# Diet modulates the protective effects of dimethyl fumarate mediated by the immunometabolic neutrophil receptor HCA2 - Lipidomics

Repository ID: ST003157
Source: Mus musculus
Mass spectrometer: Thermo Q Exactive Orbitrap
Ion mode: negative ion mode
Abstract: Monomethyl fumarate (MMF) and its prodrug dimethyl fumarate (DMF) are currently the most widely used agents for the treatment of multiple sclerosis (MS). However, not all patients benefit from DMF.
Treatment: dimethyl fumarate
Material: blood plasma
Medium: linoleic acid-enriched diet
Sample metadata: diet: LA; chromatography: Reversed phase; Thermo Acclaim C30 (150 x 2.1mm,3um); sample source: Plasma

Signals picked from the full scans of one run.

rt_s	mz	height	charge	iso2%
958	1782.326	4.2e5	1	55
958	830.674	4.1e5	-	-
958	1850.312	4.0e5	1	56
958	880.667	3.9e5	1	46
958	1063.655	3.3e5	1	-
958	1918.299	3.2e5	1	64
958	1986.286	3.0e5	1	66
958	1131.642	3.0e5	1	-
958	903.637	2.9e5	1	47
958	2054.271	2.5e5	1	57
958	1267.617	2.4e5	1	-
958	862.667	2.3e5	1	-
958	784.669	2.3e5	-	-
958	836.653	2.2e5	1	32
958	928.683	2.1e5	-	-
958	1066.626	2.0e5	1	-
958	896.677	1.8e5	1	-
958	848.580	1.7e5	1	-
958	2122.260	1.7e5	1	74
958	1471.580	1.7e5	1	-
958	889.705	1.7e5	-	-
958	606.584	1.7e5	1	-
958	930.655	1.6e5	1	-
958	998.642	1.6e5	1	-
958	1094.662	1.5e5	-	-
958	1379.547	1.4e5	1	49
958	1270.589	1.3e5	1	-
958	1025.677	1.3e5	-	-
958	934.721	1.1e5	-	-
958	794.607	9.5e4	-	-
958	1093.666	9.1e4	-	-
958	957.689	8.9e4	-	-
958	2069.291	8.7e4	-	-
958	1043.622	8.1e4	1	-
958	1297.628	8.1e4	1	-
958	1515.521	8.0e4	-	-
958	1179.597	8.0e4	-	-
958	1221.823	8.0e4	-	-
958	1081.668	8.0e4	-	-
958	853.643	7.9e4	-	-
958	1229.640	7.9e4	1	-
958	2258.232	7.5e4	1	99
958	2136.270	7.4e4	-	-
958	2003.280	7.3e4	-	-
958	2045.245	7.2e4	-	-
958	900.670	6.9e4	-	-
958	1247.580	6.6e4	-	-
958	2000.303	6.5e4	1	-
958	984.553	6.5e4	-	-
958	693.625	6.4e4	-	-
958	1365.615	6.4e4	1	-
958	1932.313	6.4e4	1	-
958	1474.550	6.1e4	1	-
958	2326.223	5.9e4	1	-
958	1133.601	5.7e4	-	-
958	1417.607	5.5e4	-	-
958	1352.593	4.8e4	-	-
958	2204.257	4.7e4	1	-
958	1865.331	4.7e4	-	-
958	2272.239	4.7e4	-	-
958	1583.507	4.7e4	-	-
958	1519.525	4.5e4	-	-
958	1201.589	4.4e4	-	-
958	997.676	4.1e4	-	-
962	868.690	5.7e5	1	18
962	1389.576	4.7e5	1	25
962	1457.564	3.5e5	1	28
962	971.623	3.1e5	1	44
962	652.590	2.9e5	1	-
962	1039.612	2.8e5	1	44
962	1199.631	2.7e5	1	-
962	1107.599	2.4e5	1	39
962	1175.586	2.3e5	1	46
962	1243.573	2.3e5	1	45
962	1525.551	2.2e5	1	28
962	1335.606	2.0e5	1	-
962	822.686	2.0e5	-	-
962	1134.615	1.8e5	1	-
962	1403.592	1.6e5	1	-
962	1202.603	1.5e5	1	-
962	2190.250	1.1e5	1	84
962	866.630	1.1e5	-	-
962	1447.532	1.1e5	1	49
962	936.676	9.9e4	1	-
962	1338.575	9.4e4	1	-
962	845.611	9.1e4	1	-
962	1161.652	8.7e4	1	-
962	1406.564	8.7e4	-	-
962	1607.554	8.5e4	1	-
962	1111.607	7.9e4	-	-
962	900.716	6.7e4	-	-
962	1569.573	5.6e4	-	-
962	898.585	5.6e4	-	-
962	1433.602	5.4e4	1	-
962	1909.271	5.1e4	-	-
962	1257.588	4.7e4	-	-
962	997.626	4.7e4	-	-
962	1501.588	4.7e4	-	-
962	1420.581	4.0e4	-	-
962	1651.498	3.8e4	-	-
962	1597.525	3.6e4	-	-
964	1593.538	1.5e5	1	-
964	1311.559	1.4e5	1	55
964	1539.569	1.1e5	-	-
964	744.557	8.8e4	-	-
964	1675.542	5.1e4	-	-
964	1542.539	4.8e4	1	-
966	668.622	2.9e5	1	-
966	714.627	1.2e5	-	-
966	1661.530	7.7e4	1	-
966	1180.797	6.8e4	1	-
966	757.625	6.7e4	-	-
966	541.464	6.6e4	-	-
966	1315.568	5.2e4	-	-
966	694.635	4.0e4	-	-
966	1729.511	3.8e4	-	-
967	876.699	5.4e4	-	-
967	704.599	4.6e4	-	-
969	774.619	1.3e5	1	21
969	920.675	8.0e4	1	-
969	1080.573	5.6e4	-	-
971	808.625	5.3e5	1	15
971	876.614	1.0e5	1	-
971	919.699	8.8e4	-	-
971	730.578	6.0e4	-	-
971	944.604	5.7e4	-	-
971	1012.590	5.1e4	-	-
971	1111.719	4.2e4	1	-
974	886.701	7.6e5	1	19
974	978.651	6.6e5	1	23
974	850.597	2.7e5	1	-
974	856.691	2.7e5	-	-
974	1090.853	2.6e5	1	35
974	1046.639	2.1e5	1	17
974	924.675	2.0e5	-	-
974	918.585	1.8e5	1	-
974	956.652	1.6e5	1	-
974	632.600	1.3e5	-	-
974	1114.626	1.1e5	1	-
974	924.616	1.1e5	1	89
974	958.576	9.8e4	-	-
974	634.616	7.7e4	-	-
974	1122.548	7.2e4	1	-
974	992.664	7.1e4	-	-
974	954.688	6.4e4	-	-
974	1182.612	6.2e4	1	-
974	1711.343	6.0e4	-	-
974	878.591	4.9e4	-	-
974	311.202	4.6e4	-	-
974	1326.509	4.5e4	-	-
974	695.598	4.4e4	-	-
976	942.690	6.7e5	1	21
976	864.674	5.0e5	1	37
976	824.582	4.1e5	1	-
976	1010.678	2.3e5	1	-
976	678.607	2.2e5	1	-
976	960.560	1.9e5	1	-
976	892.569	1.9e5	1	-
976	693.549	1.6e5	-	-
976	1028.545	1.4e5	1	-
976	892.694	1.4e5	-	-
976	986.573	1.2e5	1	-
976	918.729	1.1e5	-	-
976	1164.522	1.1e5	-	-
976	1054.561	1.0e5	1	-
976	956.710	9.0e4	-	-
976	1078.667	7.9e4	-	-
976	1056.744	7.3e4	-	-
976	1232.506	7.2e4	-	-
976	894.663	6.0e4	1	-
976	1137.740	5.0e4	1	-
976	1258.521	4.8e4	-	-
976	1190.535	4.7e4	-	-
976	1122.873	4.5e4	-	-
976	616.930	4.2e4	-	-
976	988.673	4.0e4	-	-
976	834.851	3.7e4	-	-
976	524.898	3.7e4	-	-
979	588.899	5.3e5	1	-
979	520.911	4.8e5	-	-
979	656.888	4.2e5	1	-
979	724.875	3.1e5	1	-
979	602.915	2.6e5	-	-
979	792.863	2.4e5	-	-
979	452.924	2.0e5	-	-
979	670.903	1.9e5	1	-
979	534.927	1.6e5	-	-
979	738.891	1.6e5	-	-
979	860.851	1.5e5	-	-
979	646.858	1.3e5	-	-
979	806.878	1.3e5	-	-
979	714.846	1.2e5	-	-
979	928.839	1.0e5	-	-
979	1096.534	1.0e5	-	-
979	874.867	9.2e4	-	-
979	378.155	9.0e4	1	-
979	996.824	8.1e4	1	-
979	384.936	7.7e4	-	-
979	942.853	7.6e4	-	-
979	605.890	7.0e4	-	-
979	850.822	6.9e4	-	-
979	698.875	6.5e4	-	-
979	766.863	6.2e4	-	-
979	918.808	5.9e4	-	-
979	700.913	5.9e4	-	-
979	564.938	5.8e4	-	-
979	990.681	5.7e4	1	-
979	592.887	5.3e4	-	-
979	1010.843	5.0e4	-	-
979	940.685	5.0e4	-	-
979	768.902	4.7e4	-	-
979	741.867	4.4e4	-	-
979	796.849	4.3e4	-	-
979	496.950	4.3e4	-	-
979	497.140	4.2e4	-	-
979	648.857	4.2e4	-	-
979	1187.753	4.2e4	-	-
979	429.152	4.1e4	-	-
979	716.843	3.8e4	-	-
979	633.115	3.7e4	-	-
979	784.834	3.7e4	-	-
979	836.889	3.6e4	-	-
979	712.891	3.6e4	-	-
979	582.883	3.5e4	-	-
981	922.695	2.9e5	1	-
981	664.628	1.8e5	-	-
981	1510.941	1.4e5	1	-
981	578.871	1.4e5	-	-
981	710.635	1.2e5	-	-
981	820.648	1.1e5	1	-
981	510.883	1.1e5	-	-
981	782.835	9.1e4	-	-
981	630.888	7.0e4	-	-
981	852.610	6.1e4	-	-
981	632.927	6.0e4	-	-
981	537.902	5.9e4	-	-
981	466.939	5.9e4	-	-
981	673.878	5.7e4	-	-
981	728.862	5.6e4	-	-
981	660.874	5.2e4	-	-
981	1064.812	4.8e4	-	-
981	864.838	4.6e4	-	-
981	565.127	4.3e4	-	-
981	580.868	4.2e4	-	-
981	902.841	4.1e4	-	-
981	701.103	3.9e4	-	-
981	932.826	3.8e4	-	-
984	986.797	3.8e4	-	-
984	1058.671	3.7e4	-	-
984	982.731	3.7e4	-	-
987	846.662	7.5e5	-	-
987	1018.745	1.9e5	1	-
987	874.600	1.3e5	1	-
987	972.740	1.0e5	-	-
987	942.588	7.2e4	-	-
987	1010.575	6.0e4	-	-
989	806.606	7.1e5	1	-
989	832.610	1.8e5	1	-
989	678.643	1.8e5	1	-
989	1340.243	1.7e5	-	-
989	724.648	1.4e5	1	-
989	914.654	1.3e5	-	-
989	732.594	9.3e4	-	-
989	1021.685	7.1e4	-	-
989	390.375	5.9e4	-	-
989	786.635	5.7e4	-	-
989	1157.660	5.5e4	-	-
989	714.620	5.3e4	-	-
989	902.631	5.2e4	-	-
992	826.597	7.7e5	1	-
992	736.648	6.9e5	1	16
992	885.709	4.6e5	-	-
992	894.584	4.2e5	1	-
992	962.572	3.3e5	1	-
992	940.800	2.9e5	1	20
992	808.521	2.9e5	1	104
992	1030.559	2.7e5	-	-
992	706.637	2.5e5	1	-
992	940.671	2.0e5	-	-
992	774.560	1.8e5	1	67
992	1098.547	1.8e5	1	-
992	1163.754	1.6e5	1	34
992	774.528	1.6e5	1	-
992	1166.534	1.4e5	-	-
992	953.697	1.3e5	1	-
992	812.515	1.2e5	-	-
992	1234.520	1.1e5	-	-
992	729.547	9.0e4	-	-
992	887.716	8.2e4	-	-
992	1089.674	8.0e4	-	-
992	728.540	7.5e4	-	-
992	769.649	7.3e4	-	-
992	1008.662	7.0e4	-	-
992	1370.494	5.9e4	-	-
992	825.687	4.8e4	-	-
992	1185.737	4.6e4	-	-
992	1225.645	3.8e4	-	-
995	826.679	8.1e5	1	-
995	872.684	6.8e5	1	-
995	847.693	3.4e5	1	-
995	900.672	9.9e4	1	-
995	521.915	4.0e4	-	-
997	715.622	4.7e5	1	-
997	896.677	3.3e5	1	-
1000	688.603	8.3e5	1	36
1000	914.689	2.9e5	1	-
1000	766.619	1.6e5	-	-
1000	1553.581	1.5e5	-	-
1000	783.612	1.3e5	-	-
1000	782.505	1.2e5	-	-
1003	656.576	8.5e5	1	34
1003	710.632	7.4e5	-	-
1003	808.624	6.4e5	1	23
1003	941.697	5.8e5	1	-
1003	1077.671	4.6e5	1	17
1003	742.658	4.4e5	1	-
1003	914.782	4.2e5	1	-
1003	874.712	4.1e5	1	-
1003	876.681	3.9e5	1	-
1003	944.670	3.2e5	1	-
1003	851.664	3.1e5	1	-
1003	850.667	3.0e5	-	-
1003	903.720	2.9e5	1	28
1003	2694.017	2.6e5	-	-
1003	1189.600	2.6e5	1	45
1003	2762.010	2.5e5	-	-
1003	1349.620	2.4e5	1	-
1003	882.706	2.2e5	-	-
1003	862.656	2.1e5	1	-
1003	1257.587	2.0e5	1	60
1003	1216.617	1.9e5	1	-
1003	734.592	1.6e5	-	-
1003	844.688	1.6e5	-	-
1003	680.620	1.6e5	-	-
1003	1107.683	1.6e5	1	-
1003	2830.990	1.5e5	-	-
1003	1125.624	1.4e5	-	-
1003	2286.262	1.4e5	1	98
1003	971.708	1.4e5	1	-
1003	2096.322	1.3e5	1	-
1003	876.611	1.2e5	-	-
1003	712.642	1.2e5	-	-
1003	800.616	1.1e5	-	-
1003	1892.353	1.1e5	-	-
1003	1107.870	1.0e5	-	-
1003	2072.265	9.9e4	1	102
1003	784.502	9.3e4	-	-
1003	2356.243	8.5e4	-	-
1003	1462.552	8.3e4	-	-
1003	1243.844	7.4e4	-	-
1003	1431.621	5.0e4	-	-
1006	1335.602	8.4e5	1	22
1006	1946.329	7.5e5	1	66
1006	2014.316	6.0e5	1	65
1006	1403.590	5.7e5	1	23
1006	917.650	4.8e5	1	45
1006	1053.626	4.6e5	1	37
1006	985.639	4.5e5	1	48
1006	888.671	4.1e5	1	19
1006	2082.300	4.1e5	1	92
1006	1145.658	3.9e5	1	21
1006	1009.683	3.9e5	1	18
1006	745.614	3.8e5	-	-
1006	859.779	3.8e5	-	-
1006	1121.611	3.5e5	1	46
1006	1213.646	3.3e5	1	17
1006	1281.631	3.1e5	1	-
1006	2150.288	3.0e5	1	91
1006	1012.657	2.6e5	1	-
1006	1080.642	2.6e5	1	17
1006	2218.277	2.4e5	1	91
1006	859.762	2.1e5	-	-
1006	1148.627	2.1e5	1	-
1006	1485.593	1.8e5	1	-
1006	1284.598	1.6e5	1	-
1006	1010.827	1.5e5	-	-
1006	1039.694	1.5e5	1	-
1006	2005.289	1.5e5	1	-
1006	1352.592	1.5e5	1	-
1006	2164.300	1.4e5	1	60
1006	859.803	1.3e5	-	-
1006	1057.634	1.3e5	-	-
1006	650.609	1.3e5	-	-
1006	2028.328	1.1e5	1	71
1006	1175.668	1.1e5	1	-
1006	1243.653	1.1e5	1	-
1006	1868.314	1.1e5	1	91
1006	1311.641	1.1e5	1	-
1006	958.729	1.1e5	-	-
1006	989.649	1.1e5	-	-
1006	1800.327	1.1e5	1	-
1006	1936.300	1.0e5	1	-
1006	867.659	1.0e5	-	-
1006	2099.294	9.8e4	-	-
1006	1379.627	9.3e4	-	-
1006	1960.343	9.2e4	1	-
1006	1193.610	9.1e4	1	-
1006	1420.576	9.0e4	1	-
1006	2232.282	8.6e4	1	103
1006	1261.594	8.4e4	-	-
